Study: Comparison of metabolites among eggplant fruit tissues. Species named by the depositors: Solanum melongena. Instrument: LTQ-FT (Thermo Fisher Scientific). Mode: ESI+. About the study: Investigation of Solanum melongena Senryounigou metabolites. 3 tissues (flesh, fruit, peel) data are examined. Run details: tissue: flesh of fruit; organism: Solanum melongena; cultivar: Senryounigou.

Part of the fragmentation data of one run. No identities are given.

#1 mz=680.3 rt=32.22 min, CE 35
419.2=0.38
437.3=0.64
453.2=1.00
455.3=0.63
469.2=0.44
470.3=0.34
471.0=0.85
487.2=0.37
645.1=0.39
662.8=0.90

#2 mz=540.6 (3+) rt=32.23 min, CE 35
482.1=0.05
491.5=0.20
497.7=0.06
509.7=0.08
680.1=0.13
736.5=1.00
737.1=0.86
738.0=0.05

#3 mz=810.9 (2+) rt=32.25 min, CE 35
665.9=0.16
680.1=1.00
681.1=0.22
722.6=0.23
736.3=0.94
737.1=0.93
788.2=0.19
1065.6=0.13
1164.5=0.26
1165.5=0.14

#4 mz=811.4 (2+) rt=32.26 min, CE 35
665.8=0.09
666.4=0.09
680.1=0.54
680.9=0.11
722.6=0.16
736.7=1.00
737.5=0.13
788.2=0.16
1164.6=0.16
1165.6=0.11

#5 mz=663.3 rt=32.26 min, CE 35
291.3=0.09
417.3=0.10
435.3=0.16
453.2=1.00
470.4=0.05
471.1=0.34
627.2=0.06
645.0=0.10

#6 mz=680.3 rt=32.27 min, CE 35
437.3=0.50
453.2=0.92
455.2=0.59
469.3=0.34
470.4=0.39
471.1=0.69
487.1=0.56
644.8=0.29
661.4=0.35
662.8=1.00

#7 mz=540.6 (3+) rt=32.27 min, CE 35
482.1=0.05
491.5=0.32
497.9=0.13
509.8=0.18
525.8=0.06
582.9=0.06
680.0=0.11
736.4=0.98
737.1=1.00

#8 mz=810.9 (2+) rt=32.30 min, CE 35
666.2=0.30
679.8=0.56
680.6=0.58
722.6=0.28
736.4=0.93
737.1=1.00
788.6=0.18
793.6=0.15
1164.6=0.29
1165.7=0.23

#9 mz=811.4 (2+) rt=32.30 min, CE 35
666.1=0.16
680.1=0.53
681.0=0.13
722.7=0.14
736.7=1.00
737.7=0.15
787.9=0.09
1164.6=0.18
1165.6=0.11
1221.6=0.07

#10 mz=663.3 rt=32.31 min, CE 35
291.3=0.12
417.3=0.07
435.3=0.20
453.2=1.00
471.1=0.35
627.2=0.05
645.1=0.09

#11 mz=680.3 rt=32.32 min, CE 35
419.3=0.24
437.3=0.38
453.2=0.76
455.1=0.36
469.3=0.23
470.9=1.00
487.2=0.27
645.1=0.30
662.8=0.85
663.5=0.14

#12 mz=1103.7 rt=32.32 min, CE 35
486.3=0.12
607.4=0.12
647.4=0.23
665.3=1.00
666.3=0.41
892.5=0.18
1043.5=0.40
1044.4=0.22
1083.7=0.22
1084.7=0.18

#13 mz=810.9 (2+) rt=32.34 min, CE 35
666.3=0.15
680.1=0.52
681.0=0.10
736.6=1.00
737.5=0.14
788.2=0.17
793.6=0.10
1164.6=0.22
1165.6=0.11
1221.6=0.08

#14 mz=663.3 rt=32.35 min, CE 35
291.3=0.10
417.3=0.06
435.4=0.22
453.3=1.00
470.5=0.08
471.1=0.28
645.3=0.06

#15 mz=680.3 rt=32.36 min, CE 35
419.2=0.11
437.3=0.53
453.0=0.74
455.2=0.35
469.3=0.29
470.5=0.23
471.2=0.59
487.5=0.16
645.2=0.14
662.8=1.00

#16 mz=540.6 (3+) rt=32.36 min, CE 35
491.4=0.12
497.8=0.06
509.8=0.08
680.2=0.06
736.7=1.00
737.6=0.20

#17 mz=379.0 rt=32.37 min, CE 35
310.0=1.00
311.0=0.13
312.0=0.30

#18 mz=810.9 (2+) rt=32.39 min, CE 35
665.9=0.12
666.6=0.12
680.1=0.66
681.1=0.11
723.1=0.09
736.7=1.00
737.6=0.18
788.2=0.20
1164.6=0.21
1165.6=0.12

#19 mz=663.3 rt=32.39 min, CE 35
273.3=0.04
291.2=0.10
417.4=0.08
435.3=0.21
453.3=1.00
470.6=0.05
471.2=0.33
627.3=0.07
645.2=0.06

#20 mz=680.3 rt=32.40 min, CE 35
419.4=0.18
437.4=0.51
453.1=0.80
455.3=0.33
469.6=0.25
471.0=1.00
487.1=0.38
567.5=0.14
661.2=0.24
662.7=0.82

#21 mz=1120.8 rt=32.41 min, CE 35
648.4=0.09
665.2=0.52
666.2=0.38
893.4=0.16
1043.5=0.10
1044.5=0.55
1045.4=0.21
1084.6=0.40
1101.7=0.22
1102.5=1.00

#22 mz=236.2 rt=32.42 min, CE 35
86.1=1.00
87.0=0.06

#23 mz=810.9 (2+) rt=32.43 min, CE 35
666.1=0.29
679.9=0.56
680.6=0.48
722.7=0.24
736.4=1.00
737.1=0.80
788.6=0.17
1065.6=0.16
1164.6=0.34
1165.6=0.16

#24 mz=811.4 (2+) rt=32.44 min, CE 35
666.1=0.24
680.1=1.00
681.1=0.30
722.6=0.27
736.4=1.00
737.1=0.99
787.9=0.18
788.6=0.15
1164.5=0.32
1165.6=0.19

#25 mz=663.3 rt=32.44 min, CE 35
291.3=0.12
417.2=0.08
435.3=0.15
453.2=1.00
471.0=0.38
627.4=0.08
644.9=0.06

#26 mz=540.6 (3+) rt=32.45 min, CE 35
491.4=0.11
497.9=0.06
509.8=0.07
525.8=0.04
736.6=1.00
737.6=0.19

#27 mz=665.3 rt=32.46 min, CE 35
293.3=0.26
437.3=0.41
453.3=0.38
454.2=0.94
455.2=1.00
471.2=0.13
472.5=0.48
473.2=0.85
629.4=0.22
645.9=0.10

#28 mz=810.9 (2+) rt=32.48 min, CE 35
665.8=0.10
666.5=0.09
680.1=0.72
681.1=0.14
722.6=0.22
736.6=1.00
737.6=0.18
788.0=0.17
1164.6=0.23
1165.5=0.11

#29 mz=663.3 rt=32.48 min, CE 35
281.2=0.06
291.3=0.19
417.2=0.10
435.3=0.27
453.2=1.00
471.1=0.42
472.6=0.05
627.4=0.06
644.7=0.10
645.6=0.04

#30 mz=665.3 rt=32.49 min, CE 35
275.3=0.11
293.3=0.22
437.4=0.51
453.2=0.21
454.2=0.74
455.3=0.72
471.2=0.23
472.1=0.20
473.1=1.00
646.8=0.13
